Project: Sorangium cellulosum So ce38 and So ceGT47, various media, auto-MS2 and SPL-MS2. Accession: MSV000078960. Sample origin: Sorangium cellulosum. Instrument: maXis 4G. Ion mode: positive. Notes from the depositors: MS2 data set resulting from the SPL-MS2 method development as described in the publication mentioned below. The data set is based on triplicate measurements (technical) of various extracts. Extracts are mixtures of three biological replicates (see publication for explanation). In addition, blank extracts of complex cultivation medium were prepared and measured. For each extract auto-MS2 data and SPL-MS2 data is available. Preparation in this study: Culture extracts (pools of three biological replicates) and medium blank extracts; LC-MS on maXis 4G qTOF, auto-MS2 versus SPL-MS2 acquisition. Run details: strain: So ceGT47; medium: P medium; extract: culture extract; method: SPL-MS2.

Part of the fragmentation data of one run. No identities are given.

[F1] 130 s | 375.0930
**large, >15%** 231.1246 / 228.1135 / 284.1031 / 273.1355 / 281.9087 / 301.1284 / 230.1499 / 223.1544 / 235.1187 / 251.1506 / 183.1501 / 330.1903 / 339.2119 / 282.1591 / 232.1285 / 277.1487 / 302.1306 / 279.1441 / 166.0642 / 349.2005 / 312.1920 / 211.1458
**small, <15%** 212.1416 / 359.1776 / 272.8940 / 269.1649 / 292.1631 / 240.1134 / 274.1361 / 256.1097 / 229.1167 / 346.6897 / 370.1934 / 180.1019 / 224.1608 / 263.1147

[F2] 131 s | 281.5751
**large, >15%** 231.1250 / 277.1497 / 256.1081 / 228.1134 / 235.1183 / 275.1699 / 223.1553 / 251.1493
**small, <15%** 274.8322 / 176.1172 / 232.1274 / 178.1346 / 207.9632 / 217.1068 / 263.1357 / 233.8294 / 221.1403 / 272.8973 / 183.1501

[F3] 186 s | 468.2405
**large, >15%** 217.1374 / 346.1792 / 431.2380 / 346.6805 / 466.2409 / 400.2002 / 172.1154 / 417.2215 / 401.2054 / 233.1295 / 414.2089
**small, <15%** 337.6706 / 374.1831 / 245.1289 / 372.2071 / 251.1229 / 218.1402 / 320.1669 / 285.1187 / 303.1483 / 261.1220 / 432.2341 / 363.1810 / 204.0981 / 170.1371 / 408.1650 / 185.1640 / 386.2147 / 323.6702 / 303.1813 / 173.1208 / 389.1975 / 203.1179 / 278.1505 / 262.1617 / 275.1357

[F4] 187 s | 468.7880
**large, >15%** 346.1786 / 217.1376 / 415.7289 / 415.2252 / 303.1447 / 400.1974 / 414.2096 / 431.2363 / 346.6779 / 233.1274 / 416.2251 / 417.2256 / 172.1166 / 337.6655 / 369.1868 / 433.8800 / 278.1536 / 203.1179 / 383.8632 / 229.1534 / 286.1505 / 261.1212 / 362.1974
**small, <15%** 413.2256 / 402.1956 / 449.2484 / 234.1335 / 218.1390 / 384.1993 / 268.1393 / 340.6834 / 275.1328 / 440.7236 / 378.8643 / 401.1981

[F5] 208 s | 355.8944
**large, >15%** 296.1353 / 314.1453 / 308.1715 / 290.1615 / 239.1142 / 251.1512 / 211.1187 / 199.1803 / 297.1383
**small, <15%** 315.1465 / 245.1381 / 177.0880 / 195.0850 / 240.1139 / 284.1953 / 280.1759 / 277.1718 / 223.1555 / 234.1232 / 291.1662 / 273.1343 / 252.1096 / 166.0975 / 324.1271 / 267.1085 / 270.1194

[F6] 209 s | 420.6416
**large, >15%** 211.1443
**small, <15%** 212.1480 / 238.1566 / 401.2181 / 199.1810 / 209.1283 / 326.1735 / 296.1728 / 213.1484 / 213.1253 / 384.2738 / 261.1216 / 227.1039 / 236.1444 / 285.1765 / 197.1043 / 183.1487 / 207.1064 / 226.1200 / 169.1343 / 226.1533 / 233.1290 / 301.2250 / 250.1529 / 395.2409

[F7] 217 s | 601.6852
**large, >15%** 233.1649 / 499.2574 / 499.7599 / 261.1578 / 599.3276 / 500.2594 / 314.1708 / 229.0924
**small, <15%** 375.2006 / 390.7489 / 560.2704 / 366.1823 / 201.0990 / 443.2463 / 511.2603 / 234.1690 / 487.3001 / 495.2227 / 454.2198 / 500.7600 / 542.7963 / 481.7614 / 357.2001 / 370.1826 / 399.2515 / 519.2706 / 184.0717 / 592.8011 / 480.2197 / 494.2342 / 544.7819

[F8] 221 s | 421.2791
**large, >15%** 211.1446
**small, <15%** 212.1485 / 365.2047 / 398.8778 / 408.2519 / 183.1516 / 386.2019 / 351.2143

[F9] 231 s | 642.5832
**large, >15%** 279.1335 / 366.1660 / 280.1361
**small, <15%** 249.1614 / 277.1549 / 367.1709 / 316.1867 / 640.3652 / 348.1578 / 325.1848 / 185.0919 / 182.0799 / 368.1704 / 327.2032 / 212.1041 / 502.2709 / 282.1794 / 279.0985 / 461.2430 / 364.1834 / 598.7751 / 201.1206 / 298.1773 / 211.1462 / 312.1651 / 527.2842 / 314.1695 / 213.1577 / 535.3249 / 292.1297 / 346.1761 / 414.2499 / 485.2329 / 300.1540 / 430.2287 / 320.1576

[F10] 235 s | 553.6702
**large, >15%** 230.1139 / 409.9696
**small, <15%** 410.2209 / 231.1163 / 213.0882 / 244.1301 / 546.2917 / 437.2600 / 503.9630 / 397.8942 / 546.6232 / 546.9575 / 437.7599 / 440.2451 / 410.4713 / 211.1443 / 419.9271 / 229.1553 / 329.1820 / 324.1912 / 542.3105 / 435.9110 / 476.2521 / 380.2127 / 504.2977 / 197.1295 / 325.1887 / 483.2533 / 385.2213 / 212.1024 / 515.9490 / 407.9686 / 543.6050 / 398.2310 / 450.2400 / 453.2586

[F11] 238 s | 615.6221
**large, >15%** 326.7046 / 533.7653 / 327.2069 / 478.2285 / 318.1421 / 322.1502 / 327.7075 / 534.2695
**small, <15%** 233.1276 / 609.7907 / 610.2917 / 440.2475 / 475.2517 / 244.1286 / 226.1177 / 441.2488 / 494.9454 / 403.7300 / 464.2640 / 589.3049 / 490.2704 / 403.2331 / 304.1402 / 479.2347 / 566.7909 / 489.7481 / 457.2580 / 419.9293 / 461.2000 / 221.1302 / 353.1618 / 294.1569 / 482.2513 / 574.2866 / 568.3037 / 557.7922

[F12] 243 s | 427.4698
**large, >15%** 215.1394 / 413.7318 / 185.1645
**small, <15%** 216.1425 / 414.2352 / 414.7348 / 229.1552 / 169.1350 / 245.1310 / 213.1638 / 340.2082 / 394.2331 / 397.2255 / 236.1392 / 322.2154 / 326.7232

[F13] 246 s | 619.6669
**large, >15%** 393.1769 / 212.1033 / 394.1793 / 296.1240 / 376.1501
**small, <15%** 279.0975 / 330.1447 / 199.1813 / 262.0709 / 506.2609 / 377.1528 / 395.1820 / 227.1753 / 184.1079 / 297.1266 / 375.1639 / 230.1146 / 213.0871 / 213.1062

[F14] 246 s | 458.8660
**large, >15%** 393.1776 / 430.2545 / 394.1802
**small, <15%** 296.1248 / 327.2030 / 212.1016 / 376.1493 / 381.7240 / 333.1938 / 270.1832 / 434.2333 / 431.2569 / 212.1385 / 421.7449 / 313.7058 / 366.2011 / 328.1878 / 227.1107 / 377.1549 / 230.1483 / 424.2598 / 211.1440 / 213.1568 / 435.2283 / 189.0678 / 342.2205 / 430.7556 / 215.1372 / 197.1281 / 284.1963 / 309.1974 / 346.1799 / 217.0978 / 229.1172 / 316.1653

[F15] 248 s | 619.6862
**large, >15%** 393.1764 / 296.1239 / 212.1029 / 394.1786 / 376.1493
**small, <15%** 279.0977 / 330.1433 / 493.2489 / 262.0704 / 377.1544 / 199.1802 / 227.1729 / 506.2599 / 213.0876 / 489.2365 / 507.2604 / 584.3036 / 184.1090 / 395.1804 / 297.1266 / 500.7881 / 375.1692 / 493.5856

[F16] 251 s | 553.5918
**large, >15%** 229.1553 / 440.2501 / 325.1872 / 212.1034 / 343.1972 / 309.1456 / 211.1445 / 326.1709
**small, <15%** 230.1584 / 441.2534 / 536.3071 / 267.1342 / 308.1600 / 423.2238 / 326.1860 / 183.1491 / 307.1749 / 213.1064 / 422.2377 / 195.0759 / 184.1081 / 344.2004 / 377.2179 / 264.1343 / 284.1613 / 310.1489 / 327.1728 / 212.1474 / 239.1388 / 537.3102 / 405.2123 / 292.1289

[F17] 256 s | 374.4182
**large, >15%** 243.1343 / 245.1862 / 225.1232 / 197.1291 / 198.1125 / 311.1973
**small, <15%** 357.2001 / 244.1381 / 245.1297 / 356.2172 / 246.1896 / 199.1189 / 261.1455 / 312.2010 / 152.1067 / 226.1269 / 199.1808 / 358.2059 / 228.1597 / 227.1739 / 201.1396

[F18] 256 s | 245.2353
**large, >15%** 217.1335 / 154.0747 / 172.1124 / 173.1161 / 218.1369
**small, <15%** 228.1004 / 153.0673 / 155.0781 / 189.1391 / 199.1232 / 243.1333 / 201.1397 / 190.1270

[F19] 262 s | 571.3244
**large, >15%** 272.1617 / 243.1351 / 254.1493 / 187.1082 / 356.2173 / 475.2313 / 265.1310 / 293.1233 / 367.2363 / 244.1373 / 242.1497 / 429.2224 / 183.1483 / 339.2404 / 211.1453 / 302.1492 / 369.1894 / 310.2147 / 255.1546 / 263.1387 / 476.2311 / 357.2517 / 397.1846 / 273.1625 / 322.2175 / 197.1281 / 313.1877 / 213.0975 / 457.2170 / 261.1187
**small, <15%** 212.0999 / 427.2848 / 228.1369 / 187.1420 / 231.1226 / 230.1100

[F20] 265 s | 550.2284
**large, >15%** 457.7683 / 458.2690 / 391.2479 / 254.1489
**small, <15%** 391.7530 / 458.7738 / 405.2515 / 540.3133 / 394.2074 / 226.1564 / 311.1713 / 478.2571 / 499.3182 / 538.3350 / 398.2749 / 429.2441 / 382.2427 / 412.2155 / 355.7126 / 230.1497 / 315.1664 / 400.2553 / 287.1732 / 459.2745 / 244.1291 / 457.2750 / 448.7618 / 503.3198 / 522.3018 / 449.2671 / 185.1319 / 486.1857 / 213.1236 / 155.0814 / 197.1644 / 405.7486

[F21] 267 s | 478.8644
**large, >15%** 449.2140 / 423.7445 / 235.1200 / 240.1356 / 352.1626 / 409.7475 / 474.2520 / 306.1569 / 207.1246 / 450.2155 / 475.2544 / 474.7531 / 185.1293 / 424.2497 / 374.2108 / 241.1367 / 424.7479 / 334.1900 / 438.7319 / 353.2106 / 334.1525 / 315.1753 / 314.1703 / 405.2225 / 237.1348 / 442.2670 / 367.2030 / 429.7260 / 201.0864 / 410.2457 / 381.1569
**small, <15%** 157.1333 / 473.2808 / 439.2321 / 261.1431 / 380.1508

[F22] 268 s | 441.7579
**large, >15%** 326.2073 / 229.1551 / 327.2099 / 211.1446 / 183.1496 / 230.1591
**small, <15%** 328.2145 / 231.1580 / 212.1475 / 424.2452 / 213.1229 / 184.1538 / 227.1751 / 280.2020 / 226.1561 / 233.1647 / 289.1892 / 199.1791 / 185.1642 / 308.1982

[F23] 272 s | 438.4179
**large, >15%** 326.2069 / 229.1552 / 211.1436 / 327.2098 / 183.1499
**small, <15%** 277.1189 / 230.1576 / 430.2294 / 249.1235 / 213.1228 / 431.2296 / 212.1486 / 197.1305 / 269.1648 / 325.2230 / 331.2322 / 278.1221 / 422.9451 / 326.1612 / 226.1186 / 227.1011 / 225.1617 / 324.2272 / 263.1454 / 396.2600

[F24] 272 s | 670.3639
**large, >15%** 440.2500 / 229.1545 / 212.1034 / 441.2523
**small, <15%** 343.1966 / 230.1592 / 423.2237 / 213.1066 / 326.1707 / 445.2295 / 201.1240 / 309.1493 / 184.1076 / 442.2541 / 195.0764 / 440.2135 / 344.1998 / 424.2250 / 377.2179 / 651.3318 / 327.1712 / 556.7872 / 537.2745 / 405.2114 / 229.1193 / 440.3152 / 292.1263 / 211.1442 / 534.2761 / 267.1352 / 424.1816 / 564.2993 / 264.1316 / 652.3369 / 422.2381 / 310.1466

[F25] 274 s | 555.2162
**large, >15%** 326.2073 / 229.1550 / 327.2091
**small, <15%** 482.2404 / 200.1388 / 284.1360 / 245.1281 / 211.1435 / 228.1343 / 217.1328 / 482.7493 / 483.2421 / 325.1862 / 319.1600 / 529.3003 / 213.1246 / 183.1492 / 464.2245 / 230.1583 / 438.2533 / 218.1358 / 266.1233 / 328.2121 / 344.1812 / 358.2115 / 285.1370 / 246.1319

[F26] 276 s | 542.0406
**large, >15%** 283.1766 / 228.1346 / 513.3390 / 251.1212 / 396.2594 / 200.1397 / 284.1798 / 203.1182 / 211.1075 / 514.3417 / 183.1136 / 398.2013
**small, <15%** 279.1151 / 296.1965 / 393.2117 / 346.1796 / 186.1233 / 397.2642 / 416.2859 / 252.1241 / 343.1620 / 417.2206 / 457.2069 / 368.2670 / 512.2441 / 511.2856 / 524.3443 / 217.1179 / 414.2096 / 400.1975 / 378.2476 / 440.1797 / 270.1078 / 359.2641 / 495.2214 / 384.1509

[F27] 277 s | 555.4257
**large, >15%** 326.2071 / 229.1554 / 327.2103
**small, <15%** 200.1395 / 228.1345 / 230.1579 / 328.2135 / 482.2384 / 319.1607 / 211.1437 / 245.1287 / 195.1138 / 213.1231 / 284.1359 / 325.1870 / 307.1777 / 183.1505 / 217.1332 / 310.2126 / 233.1668 / 529.2981 / 201.1435

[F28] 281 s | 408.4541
**large, >15%** 243.1342 / 279.1709 / 377.7094 / 378.2107 / 166.0867 / 225.1232 / 197.1282 / 198.1126
**small, <15%** 232.0967 / 345.1820 / 244.1363 / 378.7100 / 186.0924 / 280.1726 / 390.1998 / 391.1846 / 233.1660

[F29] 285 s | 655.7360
**large, >15%** 348.1590 / 276.1711 / 229.1007 / 407.2109 / 299.1350 / 530.2682 / 557.7875 / 251.1040 / 412.2181 / 330.1477 / 201.1060 / 472.7326 / 538.2596 / 530.7696 / 556.2719 / 384.2229 / 349.1618
**small, <15%** 459.2319 / 543.2601 / 558.2886 / 288.1375 / 595.7859 / 469.2417 / 481.7419 / 242.1136 / 521.2603 / 473.2347 / 389.1978 / 500.7490 / 314.1857 / 233.1649 / 413.2216 / 435.1920 / 395.7194 / 515.2615 / 230.1053

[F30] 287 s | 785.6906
**large, >15%** 329.1821 / 570.3234 / 429.2221 / 457.2188
**small, <15%** 571.3269 / 710.3604 / 330.1847 / 515.2548 / 298.1520 / 368.1935 / 439.2906 / 526.2736 / 682.3759 / 783.4108 / 554.2714 / 439.2313 / 358.1514 / 270.1575 / 254.1494 / 782.4705 / 355.1754 / 324.2285 / 580.3433 / 271.1384 / 711.3567 / 340.1974 / 611.2918 / 314.1704 / 772.9268 / 733.4086 / 661.3693 / 301.1286 / 458.2281 / 213.1609 / 218.1146 / 273.1355

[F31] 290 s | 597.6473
**large, >15%** 300.1913 / 371.2306 / 227.1766 / 183.1505 / 211.1438 / 301.1930 / 282.1810 / 199.1805
**small, <15%** 254.1843 / 298.2118 / 466.2483 / 279.1307 / 408.1961 / 229.1560 / 374.2097 / 395.2600 / 324.2271 / 181.1035 / 228.1784 / 244.1292 / 324.1781 / 185.1640 / 245.1288 / 203.1421 / 482.7560 / 381.2425 / 302.1989 / 372.2317 / 299.2125 / 573.2979 / 370.1709 / 476.2500

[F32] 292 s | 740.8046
**large, >15%** 602.3029 / 602.8041 / 249.1606 / 603.3058 / 503.7553
**small, <15%** 603.8071 / 267.1307 / 215.1369 / 593.2939 / 593.8002 / 503.2523 / 314.1709 / 580.2953 / 504.2509 / 520.2675 / 274.1039 / 594.2982 / 277.1556 / 512.2913 / 245.1295 / 283.1439 / 494.2469 / 682.3472 / 199.1070 / 494.7504 / 217.1188 / 447.0352 / 420.7140 / 638.3368 / 171.1137 / 409.2151 / 519.7643 / 326.2053 / 384.2141 / 738.4080 / 385.2054

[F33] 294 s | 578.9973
**large, >15%** 203.1212 / 483.2879 / 430.2528 / 231.1162 / 483.7869 / 487.7661 / 430.7537 / 544.3074 / 371.1736 / 318.1127 / 233.0945 / 229.1173 / 360.1580 / 533.3033 / 243.0783 / 488.2658 / 516.2484 / 399.1707 / 544.8094 / 204.1239 / 185.0936 / 407.9045 / 484.2888 / 327.2018 / 288.1366 / 517.2684

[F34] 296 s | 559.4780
**large, >15%** 360.1910 / 263.1394 / 361.1955
**small, <15%** 264.1423 / 195.1124 / 244.1257 / 371.2273 / 197.1263 / 262.9689 / 296.1990 / 200.1364 / 217.1328 / 284.1950 / 459.2558 / 323.1766 / 362.1966 / 308.3076 / 213.1598 / 211.1456 / 247.1406 / 272.1760 / 314.1727 / 395.9359

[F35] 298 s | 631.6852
**large, >15%** 457.7684 / 235.1080 / 458.2704 / 207.1129
**small, <15%** 514.3102 / 458.7710 / 391.2498 / 514.8115 / 540.3114 / 254.1494 / 236.1117 / 348.1922 / 503.3173 / 556.3436 / 405.2461 / 287.1705 / 400.2562 / 515.3111 / 382.2438 / 269.1613 / 391.7508 / 412.2195 / 311.1714 / 394.2079 / 528.3496 / 625.4041 / 226.1543 / 538.3317 / 613.3651 / 448.7635 / 405.7488 / 398.2762 / 459.2722 / 230.1501 / 457.2741 / 541.3176

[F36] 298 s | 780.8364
**large, >15%** 457.7684 / 269.1144 / 237.1239 / 458.2703 / 598.2527 / 637.3026 / 276.1706 / 728.3450 / 407.2091 / 330.1459 / 458.7722 / 265.1187 / 312.1383 / 514.3118 / 646.3121 / 771.3596 / 647.3107 / 727.8469 / 719.3341 / 270.1169 / 718.8360 / 638.3075 / 646.8134 / 370.1588 / 543.2596 / 412.2153 / 705.8411 / 229.1003 / 352.1480
**small, <15%** 288.1360 / 478.2657 / 474.1990 / 637.8068 / 713.8467 / 714.3432 / 538.2592

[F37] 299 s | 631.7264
**large, >15%** 457.7687 / 235.1079 / 458.2703 / 540.3101 / 207.1135 / 514.3093 / 483.2871
**small, <15%** 458.7701 / 348.1892 / 391.2498 / 514.8083 / 236.1111 / 556.3460 / 311.1700 / 541.3153 / 540.8087 / 405.2451 / 391.7511 / 503.3168 / 254.1514 / 412.2170 / 441.2540 / 355.7154 / 459.2717 / 226.1542 / 382.2464 / 488.2502 / 394.2059 / 400.2569 / 483.7874 / 440.7527 / 405.7513 / 244.1314 / 587.3371 / 287.1700 / 528.3517

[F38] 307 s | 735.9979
**large, >15%** 666.3193 / 446.2382 / 531.3278 / 666.8226 / 418.2443 / 375.2026 / 559.3217 / 242.1494 / 262.1194 / 602.3024 / 361.2235 / 685.0154 / 717.3909 / 333.1557 / 660.3689 / 685.6829 / 667.3218 / 329.1811 / 272.1611 / 685.3455 / 642.3584 / 347.2040 / 661.3741 / 476.2496 / 532.3305 / 551.2820 / 541.3082 / 447.2428 / 419.2483 / 389.2173 / 667.8219 / 533.2735 / 718.3962 / 299.1698 / 560.3233 / 330.1813

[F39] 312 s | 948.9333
**large, >15%** 329.1816 / 620.2818 / 592.2877 / 621.2833 / 593.2893 / 521.2131 / 873.4241 / 330.1852
**small, <15%** 457.2167 / 515.2598 / 254.1501 / 874.4276 / 522.2156 / 845.4299 / 518.2396 / 575.2634 / 461.2160 / 516.2621 / 429.2246 / 717.3364 / 406.2076 / 434.2021 / 629.3026 / 474.7287 / 728.3776 / 493.2177 / 594.2924 / 602.2701 / 475.2345 / 554.2715 / 301.1294 / 622.2883 / 362.1506 / 358.1501 / 710.6951 / 775.3605

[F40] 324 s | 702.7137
**large, >15%** 664.3284 / 239.1028 / 397.1726 / 296.1237 / 228.1345 / 268.1658 / 665.3289 / 182.0818 / 536.2830 / 412.1970 / 468.2084 / 226.1199 / 369.2112 / 329.1821 / 216.0985 / 554.2926 / 384.2032 / 555.2941 / 537.2751 / 695.3532 / 410.2095 / 287.1336 / 483.2534 / 608.3184 / 474.2380 / 351.2029 / 212.1038 / 197.1288 / 311.1697 / 297.1262
**small, <15%** 413.2006 / 609.3177 / 330.1833 / 379.1584 / 229.1389 / 525.2789
